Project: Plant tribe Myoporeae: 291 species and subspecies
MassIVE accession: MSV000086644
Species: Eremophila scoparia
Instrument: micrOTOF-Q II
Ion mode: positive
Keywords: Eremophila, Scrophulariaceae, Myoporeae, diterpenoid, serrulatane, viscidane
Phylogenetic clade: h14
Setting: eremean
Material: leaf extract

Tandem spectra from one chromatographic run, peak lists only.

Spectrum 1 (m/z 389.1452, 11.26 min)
strong (>30%): 311.129 269.118 251.106 371.146 225.129
medium (5-30%): 270.119 197.096 243.102 183.079 241.121 227.067 223.113 213.054 252.112 312.133 213.130 157.063 287.132 372.155 329.137 169.069 227.110 241.081 196.090 271.128 207.115 226.126 213.096 184.089 201.054 145.062 83.049 171.078 198.099 155.087 202.054

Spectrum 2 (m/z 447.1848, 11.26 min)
strong (>30%): 269.116 309.151 243.102 225.127
medium (5-30%): 251.107 203.066 369.168 291.141 227.107 241.086 159.081 270.119 223.105 185.097 299.121 267.139 265.169 227.070 327.161 244.108 213.093 81.070 197.098 265.128 201.053 311.123 310.149 191.070 257.113 329.133 239.109 249.124 229.087 199.116 183.079 281.160

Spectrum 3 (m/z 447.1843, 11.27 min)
strong (>30%): 269.120 243.105 309.147 225.124 251.105 369.176 299.130
medium (5-30%): 227.104 327.158 185.100 270.120 159.078 203.072 239.105 227.068 265.160 311.138 291.140 267.130 201.063 371.177 81.071 281.158 329.144 241.115 223.110 197.104 157.068 253.089 244.106 310.153 185.057 229.087 97.066 255.106 370.167

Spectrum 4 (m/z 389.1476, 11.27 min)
strong (>30%): 311.130 269.123 251.114 225.127 243.101 241.091 371.150 197.096
medium (5-30%): 244.109 270.123 213.061 183.083 329.136 372.152 181.062 185.109 329.180 215.072 213.126 171.079 227.073 252.111 312.139 199.074 223.110 226.129 229.090 179.078 227.102 195.109 224.106 201.056 242.091 297.131 158.083 257.138

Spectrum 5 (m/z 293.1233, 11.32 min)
strong (>30%): 177.055 145.030
medium (5-30%): 178.058 117.032 146.035 149.058
weak (<5%): 118.044

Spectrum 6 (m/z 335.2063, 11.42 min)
strong (>30%): 191.107 189.091 299.201 177.090 171.079 229.123 215.107 243.140 201.090
medium (5-30%): 175.073 137.058 173.097 187.077 157.064 197.103 159.080 217.120 69.070 230.128 225.122 109.101 143.085 317.214 192.109 270.191 269.190 211.112 190.093 199.106 95.085 169.100 203.106 316.195 227.137 121.107 315.194

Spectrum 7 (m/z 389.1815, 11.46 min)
strong (>30%): 255.101 315.121 273.111
medium (5-30%): 256.103 316.128 237.090 211.110 311.156 274.115 293.149 371.195 213.056 235.110 333.130 283.154
weak (<5%): 217.086 209.102 201.052 329.195 169.068 184.081 243.099 229.081 251.111 160.084 372.196 203.076 241.088 197.090 238.100 159.076 183.082 227.068 227.102 212.115 157.073

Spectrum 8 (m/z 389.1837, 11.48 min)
strong (>30%): 255.101 315.122 273.112
medium (5-30%): 237.084 211.106 243.100 256.104 316.127 311.163 274.118 293.159 227.145 313.133 227.100 333.139 227.070 213.051 209.100 95.084
weak (<5%): 271.135 201.050 269.115 171.082 193.108 235.107 159.106 253.127 241.085 371.184 265.151 245.146 241.121 71.052 199.098 181.062 203.069

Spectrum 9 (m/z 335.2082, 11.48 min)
strong (>30%): 191.106 189.091 177.091 171.080 229.122 299.202 243.139 215.108 157.063
medium (5-30%): 192.111 187.074 137.064 143.086 69.070 217.127 175.075 230.129 159.084 109.102 173.096 197.094 211.109 269.186 172.086 199.116 207.102 201.096 244.133 270.196 257.173 203.107 216.110 95.083 83.082 317.244 157.097

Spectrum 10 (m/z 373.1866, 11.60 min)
strong (>30%): 257.119 239.108 299.127
medium (5-30%): 258.119 171.079 215.072 240.114 295.167 195.113 213.127 255.096 259.117 300.139 243.103 95.052 157.059 211.105 229.080 231.099 69.074 311.165 201.091 237.107 227.138 293.164 241.082 283.203 199.123 371.259 81.068 185.137 313.189

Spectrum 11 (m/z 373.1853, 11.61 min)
strong (>30%): 257.117 239.106 299.125
medium (5-30%): 215.076 171.086 295.171 258.120 300.134 213.129 240.128 211.111 201.056 243.108 313.184 199.108
weak (<5%): 244.113 229.090 95.085 259.114 237.120 157.065 245.125 269.175 254.117 109.102 215.123 225.125 231.099 185.095 226.150 195.115 315.192

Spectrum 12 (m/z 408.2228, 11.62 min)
strong (>30%): 95.086 205.086 271.134 257.119 299.125
medium (5-30%): 313.178 227.140 215.069 203.077 231.098 239.109 296.182 299.177 245.117 171.088 295.173 355.197 313.142 243.137 201.082 96.089 206.091 217.081 85.071 185.100 57.077 314.180 240.109 67.052 218.094 209.083 232.099 269.117 189.053 257.222 272.132

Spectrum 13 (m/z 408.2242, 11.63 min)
strong (>30%): 95.085 205.086 257.121 227.141
medium (5-30%): 271.135 299.130 231.101 215.072 313.176 203.073 355.193 171.083 258.118 239.104 272.138 67.051 243.120 229.085 296.165 96.088 161.091 295.173 300.124 213.128 225.130 314.174 191.069 201.057 216.082 245.125 199.110 232.094 240.116 123.115 161.125 206.089

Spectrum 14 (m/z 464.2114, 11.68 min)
strong (>30%): 309.148 447.201 265.159 429.190 243.102 291.142 283.169 430.194
medium (5-30%): 327.160 310.152 387.177 369.172 281.150 343.195 266.166 448.197 241.088 251.107 244.100 223.107 267.137 370.176 263.142 431.197 237.135 328.163 253.078 325.181 197.091 223.077 282.150 292.144 225.094 199.116 209.098 255.096

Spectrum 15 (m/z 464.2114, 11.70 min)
strong (>30%): 309.148 447.209 243.101 265.157 429.193 369.168
medium (5-30%): 327.156 387.181 291.140 430.198 283.168 281.148 448.205 310.162 241.085 284.171 343.194 227.071 223.109 253.082 237.127 225.090 266.165 209.092 431.202 263.146 388.181 309.259 325.175 242.091 244.106 449.209 250.139 249.135 267.138 311.170

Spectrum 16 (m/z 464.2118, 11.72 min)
strong (>30%): 429.191 447.202 309.150 265.161 369.168 243.102 448.201 283.171 291.141 310.153
medium (5-30%): 387.185 327.164 244.104 241.085 430.198 281.157 266.168 237.136 325.181 225.092 253.092 267.117 267.170 267.134 351.161 431.195 83.049 229.084 343.195 223.111 449.197 328.151 227.069 236.148 249.128 251.108

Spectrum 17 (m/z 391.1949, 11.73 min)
strong (>30%): 225.128 295.168 313.180 239.105
medium (5-30%): 197.094 211.111 267.173 253.125 226.126 296.167 183.082 277.158 253.153 95.084 241.122 185.100 203.073 254.128 171.080 243.136 159.082 201.055 213.092 314.183 213.121 231.103 240.110 185.059 257.114 268.176 243.104 223.106 331.192 199.109 169.064 187.076

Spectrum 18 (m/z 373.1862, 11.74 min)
strong (>30%): 225.128 239.108 257.119 313.181 295.172 211.110 197.095 183.080 159.082 213.129 171.080 267.172 253.122 203.071
medium (5-30%): 185.094 243.099 199.112 69.069 185.063 241.119 109.101 226.132 277.157 253.159 157.064 81.070 196.088 245.120 95.084 227.104 145.065 83.047 215.068 258.120 314.181 296.173

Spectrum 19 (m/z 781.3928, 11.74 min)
strong (>30%): 373.201 391.211
medium (5-30%): 374.203 313.180 392.214 295.171
weak (<5%): 355.188 317.137 331.188

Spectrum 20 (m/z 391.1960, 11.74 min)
strong (>30%): 225.128 295.169 313.178
medium (5-30%): 183.080 239.105 253.122 267.173 211.112 197.096 226.129 296.174 159.080 253.159 95.085 171.079 243.134 277.162 241.122 185.095 331.191 213.089 83.048 229.080 199.111 243.108 314.183 245.116 203.070 213.128 185.057 109.101 69.072 268.177 373.199 278.163
weak (<5%): 184.088

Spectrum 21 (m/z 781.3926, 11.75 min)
strong (>30%): 373.201 391.211
medium (5-30%): 374.204 392.214 313.179 295.168
weak (<5%): 355.189

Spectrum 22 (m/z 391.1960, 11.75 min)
strong (>30%): 225.127 295.168 313.180
medium (5-30%): 239.108 267.174 226.129 197.096 296.172 211.112 183.080 253.124 277.156 253.151 159.079 185.095 95.086 171.084 83.049 227.110 185.059 213.091 241.123 243.136 203.071 199.110 331.188 243.104 240.109 229.120 215.072 314.182 109.102 157.066 189.057 69.070 145.065

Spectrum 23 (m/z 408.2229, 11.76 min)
strong (>30%): 295.169 225.126 313.182 296.175
medium (5-30%): 373.203 391.216 197.092 267.177 211.109 226.128 314.184 239.112 374.210 213.090 277.158 203.070 243.142 183.081 392.212 223.109 253.131 198.104 83.051 189.053 159.077 231.103 257.158 229.097 331.202 271.144 185.058 213.130 257.114 230.089 254.158 95.082

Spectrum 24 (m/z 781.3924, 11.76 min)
strong (>30%): 373.200 391.211
medium (5-30%): 374.204 392.214 313.179 295.168
weak (<5%): 355.191

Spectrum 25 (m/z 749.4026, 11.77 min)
strong (>30%): 731.414 671.395 732.412 672.393 281.184
medium (5-30%): 653.380 733.415 359.225 611.363 654.400 611.398 317.143 713.421 109.099 299.192 282.200 714.401 171.085 361.222 279.174 731.651 454.354 203.080
weak (<5%): 225.120 356.197 561.293 635.369 261.168 672.637 673.393 227.184 580.341 639.564 667.848 318.140 159.107

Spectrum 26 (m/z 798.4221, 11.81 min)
strong (>30%): 373.201 391.213 408.237
medium (5-30%): 392.214 374.205 409.240 313.177 331.187 393.283
weak (<5%): 393.213 295.182 265.977

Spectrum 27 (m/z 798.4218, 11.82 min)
strong (>30%): 391.212 373.200 408.243
medium (5-30%): 392.216 374.204 409.240 331.191 374.273 332.199 391.344
weak (<5%): 375.223 393.218 355.197 352.143 313.182

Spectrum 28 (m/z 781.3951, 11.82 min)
strong (>30%): 373.201 391.211
medium (5-30%): 374.204 392.215 313.179 295.169

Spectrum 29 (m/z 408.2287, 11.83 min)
strong (>30%): 295.169 225.126 313.180 373.197
medium (5-30%): 296.179 239.107 391.210 314.176 253.128 211.111 226.136 277.160 243.135 257.124 183.080 253.153 241.122 159.075 185.094 331.195 267.175 197.096 269.166 213.123 231.102 95.087 215.096 213.093 145.061 297.177 223.111 203.077 374.226
weak (<5%): 171.074 205.085 259.131

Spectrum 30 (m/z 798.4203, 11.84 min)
strong (>30%): 373.202 391.211 408.234
medium (5-30%): 374.210 392.215 409.239 331.195 313.177 375.199
weak (<5%): 332.180 313.218 203.073 393.222 280.097 125.129

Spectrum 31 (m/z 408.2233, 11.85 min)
strong (>30%): 295.170 225.127 313.180 373.201
medium (5-30%): 296.168 267.172 253.150 277.159 314.183 239.103 197.094 391.213 211.115 226.132 213.099 243.100 257.117 331.190 203.080 227.104 95.088 241.112 159.082 231.099 177.057 215.073 268.180 239.148 245.136 145.065 199.109 355.191 169.069 189.056 67.057 237.122

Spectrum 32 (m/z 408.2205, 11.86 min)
strong (>30%): 295.169 225.125 313.183 296.170
medium (5-30%): 373.205 391.208 197.092 183.081 314.184 226.131 253.122 211.111 267.167 355.191 239.110 277.160 203.069 95.085 331.181 159.079 268.173 157.062 374.200 191.070 280.146 241.112 83.049 231.098 243.142 185.097 123.116 197.138 331.259
weak (<5%): 269.183 279.163 227.108

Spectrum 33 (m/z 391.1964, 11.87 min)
strong (>30%): 225.126 295.169 313.178 211.112
medium (5-30%): 226.131 239.108 183.080 197.096 253.122 267.172 277.158 296.171 253.154 159.081 203.073 314.186 241.122 95.085 213.093 83.049 245.120 243.134 331.191 243.103 268.176 227.109 185.096 171.081 229.085 212.115 199.113 69.071 223.112 185.060 198.102 257.114

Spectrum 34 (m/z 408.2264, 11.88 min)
strong (>30%): 295.171 225.126 313.180 373.202
medium (5-30%): 267.176 239.107 296.177 277.158 314.183 391.213 226.130 253.156 95.085 355.196 253.123 213.096 197.093 331.227 159.081 240.109 227.114 331.184 83.048 374.218 257.117 211.104 183.073 229.082 243.137 109.108 184.083 231.102 203.072 245.149 191.064 171.077

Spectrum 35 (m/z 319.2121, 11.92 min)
strong (>30%): 173.096 159.081 213.127 175.112 185.096 171.082 161.096
medium (5-30%): 199.114 227.143 69.070 201.130 121.063 174.101 109.100 147.081 158.074 95.085 186.099 187.117 241.159 145.101 172.083 176.116 227.197 283.205 214.132 200.114 131.112 67.053 81.069 162.097 160.083
weak (<5%): 146.071 123.116 155.086 228.147

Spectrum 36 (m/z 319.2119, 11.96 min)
strong (>30%): 173.096 175.111 185.095 159.080 171.080 213.128 161.097
medium (5-30%): 199.113 69.070 227.143 201.127 174.099 121.065 145.100 158.073 109.101 187.112 147.081 81.070 95.085 214.137 283.206 160.085 176.118 186.101 172.086 200.113 215.143 155.085 198.102
weak (<5%): 67.054 162.101 241.159 131.087 123.118 145.069

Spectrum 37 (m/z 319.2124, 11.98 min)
strong (>30%): 173.096 175.112 213.127 185.097 159.081 171.081 161.096
medium (5-30%): 199.113 69.070 227.143 201.128 121.066 158.073 109.101 187.112 147.080 145.104 95.086 160.085 214.132 186.099 200.118 176.114 283.208 174.101 241.156 198.104 145.065 81.069 184.088 215.140 83.086 172.086 155.086
weak (<5%): 228.149 162.099

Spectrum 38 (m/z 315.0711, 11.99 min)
strong (>30%): 300.062
medium (5-30%): 301.070 229.120 171.076 201.052 171.110 168.003 239.109
weak (<5%): 282.051 213.125 313.243 302.054 209.108 230.148 156.088 197.101 313.176 231.094 215.093

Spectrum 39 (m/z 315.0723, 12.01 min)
strong (>30%): 300.064
medium (5-30%): 301.067 168.006
weak (<5%): 302.061

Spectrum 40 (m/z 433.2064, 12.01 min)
strong (>30%): 373.202 225.131
medium (5-30%): 295.168 374.206 267.176 226.133 285.145 355.194 296.170 313.180 197.101 374.283 173.088
weak (<5%): 211.112 169.066 268.161 327.196 131.088
